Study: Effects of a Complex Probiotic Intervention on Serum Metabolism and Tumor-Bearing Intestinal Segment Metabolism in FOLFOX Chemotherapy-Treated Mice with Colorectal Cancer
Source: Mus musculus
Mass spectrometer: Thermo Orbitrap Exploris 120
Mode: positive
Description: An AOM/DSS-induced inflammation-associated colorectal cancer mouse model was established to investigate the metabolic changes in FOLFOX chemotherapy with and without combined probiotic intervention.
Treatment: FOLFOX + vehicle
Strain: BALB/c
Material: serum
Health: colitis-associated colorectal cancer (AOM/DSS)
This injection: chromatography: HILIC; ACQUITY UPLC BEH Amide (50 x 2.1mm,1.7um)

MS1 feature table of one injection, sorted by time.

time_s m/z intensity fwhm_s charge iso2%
47 86.096 2.0e6 6 - -
47 177.066 5.0e5 30 - -
47 191.082 3.0e5 30 - -
47 167.082 2.7e5 27 - -
47 487.299 2.0e5 11 - -
47 195.123 1.3e5 7 - -
47 556.442 1.3e5 32 - -
48 118.086 2.7e5 34 - -
48 101.071 2.4e5 30 - -
48 300.202 1.8e5 22 - -
48 174.066 1.5e5 25 - -
48 414.339 1.5e5 5 - -
48 211.119 1.4e5 5 - -
48 282.120 1.3e5 4 - -
48 107.967 9.3e4 7 - -
48 88.076 1.7e6 31 - -
48 171.149 7.9e5 45 - -
48 767.541 5.3e5 11 - -
48 684.203 4.2e5 60 - -
48 570.458 3.0e5 43 - -
48 881.505 2.7e5 12 1 -
48 413.338 2.0e5 14 - -
48 883.517 1.8e5 13 - -
48 771.486 1.8e5 13 - -
48 70.065 1.7e5 28 - -
48 600.469 1.5e5 27 - -
48 139.050 1.4e5 3 - -
48 790.557 1.3e5 7 - -
48 373.278 1.2e5 4 - -
48 568.341 1.0e5 15 - -
49 169.076 4.8e5 33 - -
49 538.260 1.8e5 9 - -
49 678.470 1.1e5 12 - -
49 209.074 1.1e5 5 - -
49 219.174 1.1e5 20 - -
49 139.915 9.3e4 5 - -
50 83.060 6.9e5 42 - -
50 144.982 5.9e5 27 - -
50 335.222 3.4e5 10 - -
50 97.076 3.2e5 39 - -
